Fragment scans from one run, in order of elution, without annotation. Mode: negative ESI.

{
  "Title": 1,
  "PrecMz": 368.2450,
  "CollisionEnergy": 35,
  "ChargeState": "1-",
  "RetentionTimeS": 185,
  "mass": [156.997,179.018,183.050,199.045,224.076,264.035,266.013,268.066,296.097,324.092],
  "rel": [14,9,14,30,62,10,14,21,50,100]
}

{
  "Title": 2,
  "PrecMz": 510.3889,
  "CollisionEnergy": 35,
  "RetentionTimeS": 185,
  "mass": [100.933,152.003,158.975,166.814,200.139,226.155,381.761,464.384],
  "rel": [17,12,17,11,35,14,12,100]
}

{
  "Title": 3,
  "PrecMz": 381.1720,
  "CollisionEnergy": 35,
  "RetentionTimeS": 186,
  "mass": [105.030,106.963,113.891,176.899,189.119,244.886,381.174],
  "rel": [31,34,39,100,41,79,99]
}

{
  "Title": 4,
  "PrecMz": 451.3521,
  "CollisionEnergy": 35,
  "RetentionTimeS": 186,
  "mass": [70.033,91.961,339.903,357.967,405.348],
  "rel": [100,80,78,82,97]
}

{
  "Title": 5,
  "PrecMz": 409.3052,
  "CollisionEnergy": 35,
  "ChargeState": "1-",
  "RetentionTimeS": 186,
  "mass": [99.056,178.071,180.211,204.181,217.244,249.853,362.352,363.300,382.184],
  "rel": [51,16,17,19,17,18,17,100,17]
}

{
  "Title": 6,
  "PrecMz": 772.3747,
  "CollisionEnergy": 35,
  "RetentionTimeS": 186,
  "mass": [100.933,113.884,115.920,148.062,151.856,158.975,462.284,508.279,594.382,726.477],
  "rel": [39,15,31,21,21,50,37,91,100,81]
}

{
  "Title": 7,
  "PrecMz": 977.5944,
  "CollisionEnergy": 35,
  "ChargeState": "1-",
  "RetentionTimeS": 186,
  "mass": [104.888,145.116,161.829,186.132,201.869,277.180,326.225,547.142,655.419,942.229],
  "rel": [12,12,15,14,16,24,15,15,100,18]
}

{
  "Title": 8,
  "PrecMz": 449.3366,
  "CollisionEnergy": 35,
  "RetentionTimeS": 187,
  "mass": [106.876,137.047,141.103,176.900,244.887,312.874,322.034,331.267,403.305,403.331],
  "rel": [16,16,48,27,43,35,16,26,21,100]
}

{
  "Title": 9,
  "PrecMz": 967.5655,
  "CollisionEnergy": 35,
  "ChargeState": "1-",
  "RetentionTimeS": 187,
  "mass": [302.697,389.809,391.309,425.743,508.353,575.281,602.028,635.846,655.419,709.435],
  "rel": [45,45,45,43,42,46,50,44,100,49]
}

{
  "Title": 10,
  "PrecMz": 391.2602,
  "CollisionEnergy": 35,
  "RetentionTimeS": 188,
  "mass": [72.027,89.009,186.929,186.938,254.916,294.128],
  "rel": [8,7,100,14,58,7]
}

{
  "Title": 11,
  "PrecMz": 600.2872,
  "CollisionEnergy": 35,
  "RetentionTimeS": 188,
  "mass": [147.912,162.150,191.946,196.037,250.191,267.081,464.312,519.766,532.300,554.367],
  "rel": [12,12,12,17,11,13,100,11,44,22]
}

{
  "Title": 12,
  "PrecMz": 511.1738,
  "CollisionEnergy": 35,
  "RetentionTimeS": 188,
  "mass": [84.038,98.081,102.956,112.985,248.899,315.062,333.072,465.168,465.387,479.399],
  "rel": [10,12,30,28,17,24,100,76,24,10]
}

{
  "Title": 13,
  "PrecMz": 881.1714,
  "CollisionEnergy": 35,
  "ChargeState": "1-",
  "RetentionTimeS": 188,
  "mass": [104.948,113.982,165.039,223.026,234.175,248.226,417.235,534.030,840.763],
  "rel": [44,39,64,100,52,59,58,60,61]
}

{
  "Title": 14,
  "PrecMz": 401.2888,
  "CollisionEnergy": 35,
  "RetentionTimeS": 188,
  "mass": [72.506,84.514,104.935,112.985,161.514,173.401,173.410,228.533,284.661,312.632],
  "rel": [30,28,28,54,25,75,100,31,24,26]
}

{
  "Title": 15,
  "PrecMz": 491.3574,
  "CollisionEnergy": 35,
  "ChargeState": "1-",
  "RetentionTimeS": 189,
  "mass": [89.024,96.863,103.081,112.984,119.983],
  "rel": [100,61,59,66,65]
}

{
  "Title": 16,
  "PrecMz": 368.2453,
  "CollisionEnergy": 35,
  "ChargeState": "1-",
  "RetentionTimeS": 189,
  "mass": [181.034,183.050,199.045,210.060,224.076,251.999,266.014,268.065,296.097,324.092],
  "rel": [9,15,24,9,55,11,9,9,43,100]
}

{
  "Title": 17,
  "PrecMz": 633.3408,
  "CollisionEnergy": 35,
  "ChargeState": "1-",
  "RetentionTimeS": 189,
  "mass": [99.948,105.854,160.210,279.236,290.154,296.044,305.091,534.471],
  "rel": [78,71,84,83,95,100,76,89]
}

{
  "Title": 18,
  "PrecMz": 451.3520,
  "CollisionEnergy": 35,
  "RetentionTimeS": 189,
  "mass": [114.942,115.140,149.919,215.847,235.918,266.804,407.350],
  "rel": [74,72,75,74,83,81,100]
}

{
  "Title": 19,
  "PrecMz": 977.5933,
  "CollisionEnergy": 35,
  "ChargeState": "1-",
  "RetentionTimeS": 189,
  "mass": [222.046,277.180,408.016,437.251,559.829,585.874,655.419,908.238,944.100,959.726],
  "rel": [13,18,14,17,13,13,100,14,13,13]
}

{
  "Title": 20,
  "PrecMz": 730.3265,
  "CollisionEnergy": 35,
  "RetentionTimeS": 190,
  "mass": [100.933,147.032,158.976,225.131,285.859,462.288,552.339,594.385,684.436],
  "rel": [32,15,47,15,14,61,65,39,100]
}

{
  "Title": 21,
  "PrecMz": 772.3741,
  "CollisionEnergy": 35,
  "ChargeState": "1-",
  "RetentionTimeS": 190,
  "mass": [100.933,115.920,158.975,234.006,301.129,341.994,462.284,508.280,594.383,726.476],
  "rel": [68,65,100,48,51,46,79,59,83,83]
}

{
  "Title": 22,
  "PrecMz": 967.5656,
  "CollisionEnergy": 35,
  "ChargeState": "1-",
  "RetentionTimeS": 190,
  "mass": [112.008,113.966,132.859,136.959,172.925,181.231,209.899,655.419,804.831,946.538],
  "rel": [38,35,40,35,44,43,42,100,60,58]
}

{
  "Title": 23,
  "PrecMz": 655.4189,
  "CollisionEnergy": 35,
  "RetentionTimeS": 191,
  "mass": [84.009,158.975,211.878,219.937,394.824,402.864,451.276,508.525,537.550,655.417],
  "rel": [87,80,77,73,70,69,69,68,78,100]
}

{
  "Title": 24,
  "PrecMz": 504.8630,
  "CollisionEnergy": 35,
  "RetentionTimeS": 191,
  "mass": [98.854,164.926,166.055,168.903,174.955,175.101,238.002,300.900,363.076,441.261],
  "rel": [37,100,33,34,59,39,36,36,41,42]
}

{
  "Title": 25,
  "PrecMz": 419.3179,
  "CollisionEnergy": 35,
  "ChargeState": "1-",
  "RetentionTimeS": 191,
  "mass": [73.906,89.024,148.956,239.107,267.785,357.282,400.919],
  "rel": [20,100,39,15,15,28,22]
}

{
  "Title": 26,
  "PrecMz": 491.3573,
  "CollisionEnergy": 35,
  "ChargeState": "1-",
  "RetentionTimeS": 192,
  "mass": [89.024,104.973,180.188,206.822,232.777,365.075,378.658],
  "rel": [94,92,88,91,89,88,100]
}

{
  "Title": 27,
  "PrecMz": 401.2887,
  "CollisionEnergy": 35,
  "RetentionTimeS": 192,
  "mass": [67.045,106.919,112.985,199.995,254.951,317.047,398.043],
  "rel": [49,50,100,47,50,58,47]
}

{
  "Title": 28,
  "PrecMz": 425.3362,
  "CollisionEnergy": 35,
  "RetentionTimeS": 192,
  "mass": [77.017,129.076,200.955,311.828,389.659,416.236],
  "rel": [100,74,89,98,94,83]
}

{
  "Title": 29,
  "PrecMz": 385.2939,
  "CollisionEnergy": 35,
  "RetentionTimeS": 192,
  "mass": [66.913,73.058,112.985,116.917,180.912,180.920,180.972,248.899,248.960,317.059],
  "rel": [4,5,100,5,21,6,13,21,11,5]
}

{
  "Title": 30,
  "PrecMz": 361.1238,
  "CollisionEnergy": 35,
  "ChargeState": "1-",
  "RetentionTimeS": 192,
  "mass": [61.988,66.021,70.077,107.121],
  "rel": [100,7,7,7]
}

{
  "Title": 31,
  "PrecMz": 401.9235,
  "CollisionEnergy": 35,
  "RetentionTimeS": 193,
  "mass": [129.975,156.079,190.183,236.837,240.239,251.990,261.289,294.139,312.030,321.962],
  "rel": [100,35,36,44,36,45,38,35,39,37]
}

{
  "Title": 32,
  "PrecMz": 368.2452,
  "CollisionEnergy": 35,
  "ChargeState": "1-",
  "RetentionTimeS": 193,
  "mass": [62.908,104.932,128.021,179.019,183.050,199.045,224.076,266.960,296.097,324.092],
  "rel": [14,15,14,14,21,36,56,15,84,100]
}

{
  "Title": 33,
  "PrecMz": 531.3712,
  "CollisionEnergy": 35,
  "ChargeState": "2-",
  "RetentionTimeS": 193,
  "mass": [147.295,147.304,147.313,147.322,173.402,173.412,322.007,467.810,473.037,850.461],
  "rel": [29,46,87,41,100,54,25,30,24,24]
}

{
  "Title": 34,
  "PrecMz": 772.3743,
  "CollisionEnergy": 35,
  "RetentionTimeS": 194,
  "mass": [100.933,158.975,205.828,462.284,594.382,612.182,651.098,686.165,709.726,726.481],
  "rel": [70,65,36,70,100,39,43,39,41,68]
}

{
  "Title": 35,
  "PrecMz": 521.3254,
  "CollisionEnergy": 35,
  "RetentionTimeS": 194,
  "mass": [112.985,163.112,180.911,248.899,248.959,316.885,316.947,460.297,475.321,477.393],
  "rel": [100,42,14,46,44,19,21,61,39,59]
}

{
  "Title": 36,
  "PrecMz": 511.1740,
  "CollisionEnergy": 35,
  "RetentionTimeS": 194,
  "mass": [102.956,112.985,167.853,238.930,249.260,315.061,333.072,355.334,387.200,465.169],
  "rel": [63,18,17,34,16,26,100,17,17,93]
}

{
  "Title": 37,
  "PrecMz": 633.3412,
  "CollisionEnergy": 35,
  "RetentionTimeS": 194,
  "mass": [124.115,287.955,395.122,614.709,630.415],
  "rel": [88,93,88,100,87]
}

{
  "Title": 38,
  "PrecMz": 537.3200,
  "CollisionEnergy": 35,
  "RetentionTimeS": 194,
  "mass": [100.933,104.924,112.985,188.834,195.986,200.922,450.306,459.325,491.195,495.916],
  "rel": [17,17,24,18,18,16,17,100,16,17]
}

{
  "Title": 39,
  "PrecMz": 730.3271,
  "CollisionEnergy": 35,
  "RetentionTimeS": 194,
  "mass": [100.934,158.975,315.093,419.142,462.288,552.340,594.386,601.513,684.436,722.595],
  "rel": [53,32,31,29,89,100,79,29,97,29]
}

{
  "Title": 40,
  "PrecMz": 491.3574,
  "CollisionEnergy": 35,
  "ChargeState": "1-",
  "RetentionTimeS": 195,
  "mass": [88.070,89.024,100.933,124.149,142.141,158.974,247.152,283.263],
  "rel": [67,100,71,70,74,80,69,81]
}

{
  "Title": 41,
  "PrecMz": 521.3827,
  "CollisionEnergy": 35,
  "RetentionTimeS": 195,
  "mass": [112.985,163.112,180.973,248.899,248.959,316.885,316.946,460.296,475.320,477.392],
  "rel": [100,72,21,46,61,31,23,93,55,82]
}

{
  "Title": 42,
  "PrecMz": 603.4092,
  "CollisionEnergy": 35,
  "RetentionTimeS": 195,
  "mass": [89.839,147.287,147.296,147.305,147.314,147.324,147.332,147.342,173.404,217.566],
  "rel": [18,16,17,28,61,26,22,15,100,15]
}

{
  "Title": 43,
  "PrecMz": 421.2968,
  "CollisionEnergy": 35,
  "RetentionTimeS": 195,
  "mass": [80.153,89.024,114.564,137.453,148.956,166.100,173.402,173.411],
  "rel": [17,66,18,17,26,15,95,100]
}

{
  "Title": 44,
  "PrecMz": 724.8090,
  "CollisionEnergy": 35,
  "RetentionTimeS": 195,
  "mass": [95.038,104.957,171.830,248.899,251.840,264.333,316.887],
  "rel": [76,99,77,100,75,81,97]
}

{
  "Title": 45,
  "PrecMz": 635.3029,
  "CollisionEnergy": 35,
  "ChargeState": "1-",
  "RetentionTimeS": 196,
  "mass": [87.494,100.933,102.959,113.837,158.975,173.407,178.606],
  "rel": [9,21,10,11,33,100,9]
}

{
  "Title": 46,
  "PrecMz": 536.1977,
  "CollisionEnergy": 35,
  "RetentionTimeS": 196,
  "mass": [122.148,168.127,181.093,225.998,226.123,358.095,416.873,443.910,490.193],
  "rel": [34,35,31,44,35,100,39,32,64]
}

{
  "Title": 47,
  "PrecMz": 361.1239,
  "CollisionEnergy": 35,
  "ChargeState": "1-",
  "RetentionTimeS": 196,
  "mass": [61.988,104.961,134.093,309.740],
  "rel": [100,9,9,8]
}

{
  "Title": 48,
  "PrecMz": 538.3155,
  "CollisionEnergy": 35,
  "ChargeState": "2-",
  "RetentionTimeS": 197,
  "mass": [129.975,147.298,147.307,147.317,147.326,173.405,460.330,611.743,890.998,1067.322],
  "rel": [23,22,40,44,25,100,21,16,17,16]
}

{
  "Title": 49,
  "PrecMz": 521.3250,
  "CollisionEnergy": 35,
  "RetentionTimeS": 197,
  "mass": [112.985,163.112,180.972,248.898,248.959,316.885,384.872,460.297,475.320,477.393],
  "rel": [85,62,14,41,44,17,23,100,64,90]
}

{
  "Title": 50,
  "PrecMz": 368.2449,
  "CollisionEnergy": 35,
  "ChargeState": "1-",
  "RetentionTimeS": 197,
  "mass": [72.080,199.044,224.076,251.830,251.998,268.066,275.310,296.097,324.091,363.842],
  "rel": [12,29,71,12,20,23,13,72,100,11]
}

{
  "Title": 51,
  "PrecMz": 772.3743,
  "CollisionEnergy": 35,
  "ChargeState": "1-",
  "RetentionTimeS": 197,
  "mass": [99.015,100.933,115.920,129.934,208.904,463.285,712.718],
  "rel": [46,81,47,61,65,91,100]
}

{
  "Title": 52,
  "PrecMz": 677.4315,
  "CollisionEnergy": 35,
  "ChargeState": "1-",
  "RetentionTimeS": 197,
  "mass": [183.125,203.047,409.309,420.022,471.265,677.432],
  "rel": [2,2,15,2,40,100]
}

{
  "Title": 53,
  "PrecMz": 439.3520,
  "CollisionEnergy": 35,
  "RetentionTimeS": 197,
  "mass": [66.984,72.021,82.071,154.826,161.814,227.182,296.696,315.333,366.410,398.421],
  "rel": [96,91,84,80,81,100,86,82,87,88]
}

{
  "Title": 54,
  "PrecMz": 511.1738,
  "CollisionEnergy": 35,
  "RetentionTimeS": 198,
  "mass": [102.956,104.981,127.943,238.930,315.061,328.869,333.072,394.254,396.858,465.167],
  "rel": [61,20,22,25,39,24,100,20,22,83]
}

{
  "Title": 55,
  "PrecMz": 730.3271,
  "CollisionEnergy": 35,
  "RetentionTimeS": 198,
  "mass": [100.933,104.999,112.985,139.925,418.741,462.289,493.050,552.337,594.382,684.433],
  "rel": [42,27,27,25,25,100,28,48,32,53]
}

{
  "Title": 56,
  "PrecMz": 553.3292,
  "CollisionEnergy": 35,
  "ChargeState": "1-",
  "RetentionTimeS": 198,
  "mass": [100.933,115.920,118.159,158.974,208.063,229.853,259.926,302.846,412.692,438.482],
  "rel": [47,52,35,100,30,34,36,34,30,31]
}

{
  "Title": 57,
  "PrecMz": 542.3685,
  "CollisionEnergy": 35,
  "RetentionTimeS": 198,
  "mass": [73.098,136.907,144.062,178.878,310.751,329.325],
  "rel": [73,100,79,79,87,84]
}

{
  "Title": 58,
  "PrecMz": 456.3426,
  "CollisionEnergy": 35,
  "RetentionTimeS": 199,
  "mass": [68.047,82.118,102.904,131.053,171.146,208.186,333.002,392.235,410.245],
  "rel": [19,20,22,21,21,22,20,54,100]
}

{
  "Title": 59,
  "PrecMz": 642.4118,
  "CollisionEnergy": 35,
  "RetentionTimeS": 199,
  "mass": [78.960,206.898,214.047,244.899,260.035,465.912,506.320,596.367,597.271,607.684],
  "rel": [28,27,100,30,27,27,67,42,28,26]
}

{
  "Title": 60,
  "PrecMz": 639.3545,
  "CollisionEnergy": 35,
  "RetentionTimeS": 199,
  "mass": [87.888,100.933,104.980,115.920,158.975,163.927,274.334,302.838,598.405,629.244],
  "rel": [20,100,21,50,69,23,21,20,20,19]
}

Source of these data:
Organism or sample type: Homo sapiens
Acquired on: Obitrap ID-X Tribrid
Study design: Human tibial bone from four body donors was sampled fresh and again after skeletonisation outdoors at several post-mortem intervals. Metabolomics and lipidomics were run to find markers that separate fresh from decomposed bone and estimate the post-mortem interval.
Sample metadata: method: HILIC, negative ESI, metabolomics; decomposition stage: Fresh; clinical group: deceased body donor; time: 2-10 days (fresh, pre-placement); material: tibial bone
Title: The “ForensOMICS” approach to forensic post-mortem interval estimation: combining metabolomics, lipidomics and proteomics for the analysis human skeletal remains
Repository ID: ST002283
